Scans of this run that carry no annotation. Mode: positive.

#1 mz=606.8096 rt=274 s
m/e	int
133.065	16
136.077	23
183.156	44
187.107	15
191.126	14
201.131	15
213.092	18
217.130	16
223.158	15
227.104	13
229.154	23
230.071	14
230.113	100
231.117	16
245.127	18
298.182	17
333.220	17
337.220	26
344.161	21
364.962	13
366.228	17
370.182	17
376.145	17
397.105	14
406.150	14
419.065	14
441.232	13
456.276	14
475.164	13
478.180	16
489.236	13
525.561	14
561.276	18
594.332	17
604.299	25
605.304	29

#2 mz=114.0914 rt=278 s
m/e	int
113.095	20
113.966	49
114.063	30
114.091	100

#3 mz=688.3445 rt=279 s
m/e	int
102.056	14
183.149	44
211.142	28
212.102	20
212.148	14
229.154	29
240.076	11
244.146	17
245.124	16
251.132	13
259.134	13
263.070	13
268.077	34
299.127	10
300.068	11
326.204	100
327.175	11
335.082	12
335.121	33
335.153	70
336.149	20
356.234	13
363.147	46
363.233	11
364.148	13
365.209	15
381.033	11
415.203	11
440.235	17
460.058	14
460.185	21
469.257	13
559.154	10
573.245	14
573.290	30
574.284	19

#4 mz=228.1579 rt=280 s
m/e	int
114.091	67
136.105	97
154.114	63
162.116	79
181.101	67
181.929	100
182.100	70
183.155	76
211.105	63

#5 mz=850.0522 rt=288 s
m/e	int
203.111	4
209.097	5
215.105	4
215.970	4
226.985	5
227.106	4
234.990	4
236.959	8
247.933	5
278.952	4
293.918	4
299.930	4
302.149	4
319.938	5
324.956	4
329.288	4
355.179	4
359.226	4
359.923	5
361.201	4
362.956	5
399.227	4
402.941	4
407.209	5
411.912	4
431.945	7
458.153	4
523.925	6
563.973	7
675.992	10
695.979	4
807.865	9
808.005	100
808.995	7
833.203	4
850.044	29

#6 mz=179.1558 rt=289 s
m/e	int
117.056	13
119.006	12
127.077	12
163.065	13
179.157	100

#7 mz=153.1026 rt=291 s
m/e	int
153.102	100

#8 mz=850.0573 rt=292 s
m/e	int
87.107	8
197.129	9
227.918	10
236.973	6
248.911	7
292.911	6
294.197	9
321.919	7
323.130	7
324.077	7
328.951	9
341.933	9
344.188	7
347.998	7
383.031	6
397.226	7
431.670	9
460.979	14
499.155	9
512.171	10
518.250	7
563.954	7
587.217	7
618.209	10
657.004	7
675.987	16
676.260	7
677.003	8
746.283	6
789.959	7
807.839	7
807.901	13
807.996	100
809.011	23
809.972	7
815.940	6

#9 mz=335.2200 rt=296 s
m/e	int
147.073	53
168.040	54
207.102	24
222.090	39
229.152	93
237.148	61
244.119	51
264.108	100
265.111	33
275.123	55
276.167	34
306.097	64
315.246	14
318.211	59
319.270	54
327.053	48
332.165	35

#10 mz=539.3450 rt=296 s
m/e	int
164.082	26
193.089	24
195.105	18
200.144	52
211.147	14
215.139	100
223.157	27
227.931	21
229.049	14
230.133	25
233.077	37
233.106	19
244.124	17
244.921	17
249.068	15
253.105	32
256.977	19
264.022	16
265.114	19
270.966	20
293.175	19
298.177	14
303.074	16
307.147	16
308.152	18
321.927	21
328.225	40
329.179	16
335.220	23
339.957	26
349.254	22
359.932	23
455.309	16
496.281	16
499.503	28
514.315	16

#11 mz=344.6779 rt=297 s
m/e	int
110.064	11
116.070	42
174.146	9
183.149	10
194.074	11
206.098	7
222.066	3
224.136	8
229.164	13
231.124	11
237.121	11
251.069	6
251.086	8
268.071	100
279.194	7
283.097	10
285.090	5
285.179	7
301.000	8
307.084	10
317.155	7
335.150	62
335.236	3
336.124	9
336.152	22
337.163	8

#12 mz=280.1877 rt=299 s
m/e	int
83.023	45
102.983	100
130.050	73
182.101	60
222.146	63
248.142	67
256.120	65
257.043	69
260.129	61
270.999	43
272.151	27
278.203	36

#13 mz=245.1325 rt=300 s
m/e	int
148.079	89
170.102	100
211.170	65
217.145	42
221.030	88

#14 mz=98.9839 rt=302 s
m/e	int
98.983	100
99.007	4

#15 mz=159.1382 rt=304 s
m/e	int
89.058	30
96.022	21
103.074	23
117.096	17
117.956	5
123.108	8
132.084	16
139.113	15
159.141	100

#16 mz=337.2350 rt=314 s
m/e	int
142.941	18
143.119	29
171.101	21
221.098	20
227.144	17
303.162	12
311.263	24
316.163	4
319.161	13
337.236	100

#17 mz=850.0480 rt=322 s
m/e	int
175.984	6
227.928	10
228.133	7
228.882	9
242.935	8
257.945	7
274.987	10
294.832	6
297.174	6
297.940	13
299.933	6
318.144	7
319.923	6
404.921	7
409.907	6
428.020	9
431.951	6
455.160	6
472.255	8
501.015	10
502.935	7
543.967	8
584.948	6
593.106	5
614.969	8
675.982	21
681.366	6
724.506	8
764.971	6
793.109	9
807.917	9
808.006	100
809.003	17
809.986	6
818.409	6
850.056	22

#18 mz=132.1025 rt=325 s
m/e	int
86.092	27
132.102	100

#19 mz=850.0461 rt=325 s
m/e	int
175.980	8
227.931	19
236.959	10
245.937	11
271.116	11
297.887	9
302.916	8
309.211	7
319.903	9
319.927	12
332.979	14
340.923	10
343.911	14
347.219	7
359.950	17
397.046	10
429.962	10
442.795	9
443.139	12
454.885	8
490.919	8
504.956	9
505.880	8
525.794	9
543.933	9
553.794	8
563.949	9
563.987	12
597.060	8
675.966	21
676.977	11
808.003	100
808.874	10
809.001	58
809.993	11
813.319	10

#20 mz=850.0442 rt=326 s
m/e	int
151.076	11
228.099	11
236.994	12
248.912	10
297.934	10
319.935	10
340.173	10
347.203	13
348.950	13
366.986	14
367.076	12
391.929	17
439.904	10
451.953	21
460.657	12
460.795	10
471.952	15
543.955	13
563.980	16
593.257	10
614.154	11
624.311	10
634.933	12
655.975	14
675.805	12
675.985	24
748.376	11
768.815	11
778.826	11
807.892	12
808.003	100
808.801	11
809.019	16
810.003	16
847.980	10
850.048	45

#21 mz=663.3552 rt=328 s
m/e	int
120.082	9
212.061	9
229.156	8
233.082	4
246.137	7
254.842	6
254.924	3
263.933	10
284.158	7
287.097	6
287.133	11
301.255	14
303.839	15
313.363	5
338.058	6
344.122	7
367.852	8
405.216	8
419.247	8
420.242	8
423.169	6
424.166	8
430.840	3
436.212	7
438.205	7
444.119	8
492.330	8
580.333	7
597.193	7
605.662	4
613.340	9
627.166	3
647.008	5
660.345	8
661.363	10
663.356	100

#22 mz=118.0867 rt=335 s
m/e	int
118.052	12
118.086	100

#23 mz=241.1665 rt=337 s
m/e	int
116.150	15
212.128	15
225.101	18
226.146	15
236.086	9
241.169	100

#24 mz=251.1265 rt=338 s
m/e	int
93.074	7
125.136	5
151.011	4
196.073	7
197.026	5
221.922	5
228.200	4
228.968	5
236.161	4
247.006	5
251.125	100

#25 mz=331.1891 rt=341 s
m/e	int
93.066	6
233.246	4
246.126	3
255.224	8
276.157	6
277.282	1
295.075	4
304.996	3
325.093	5
331.188	100

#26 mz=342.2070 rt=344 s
m/e	int
102.045	21
181.082	14
205.005	23
219.068	17
229.153	16
267.278	15
279.200	13
299.089	8
299.130	13
299.165	48
340.049	44
340.370	23
342.208	100

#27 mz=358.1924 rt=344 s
m/e	int
80.948	16
83.085	11
204.009	12
291.124	17
299.123	6
299.165	100
300.171	36
311.209	13
311.959	21
322.310	13
339.835	11
342.380	12

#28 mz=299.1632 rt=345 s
m/e	int
103.075	18
142.956	16
213.111	21
225.166	16
240.129	21
257.248	20
262.127	5
279.233	17
282.226	23
282.282	100

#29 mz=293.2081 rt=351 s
m/e	int
164.121	10
164.149	12
221.062	10
221.241	5
233.108	9
248.145	6
264.211	7
275.201	6
275.272	12
277.213	9
293.206	100

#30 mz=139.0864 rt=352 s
m/e	int
109.076	15
121.069	15
139.089	100

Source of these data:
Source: Staphylococcus warneri
Acquired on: maXis
Study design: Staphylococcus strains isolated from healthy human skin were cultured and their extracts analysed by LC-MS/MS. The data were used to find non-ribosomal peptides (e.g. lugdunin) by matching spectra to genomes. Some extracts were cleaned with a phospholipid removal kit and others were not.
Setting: healthy human skin isolate
Material: bacterial culture supernatant extract
Medium: Tryptic Soy Broth
Extract: methanol
Dataset: Staphylococcus healthy skin isolates
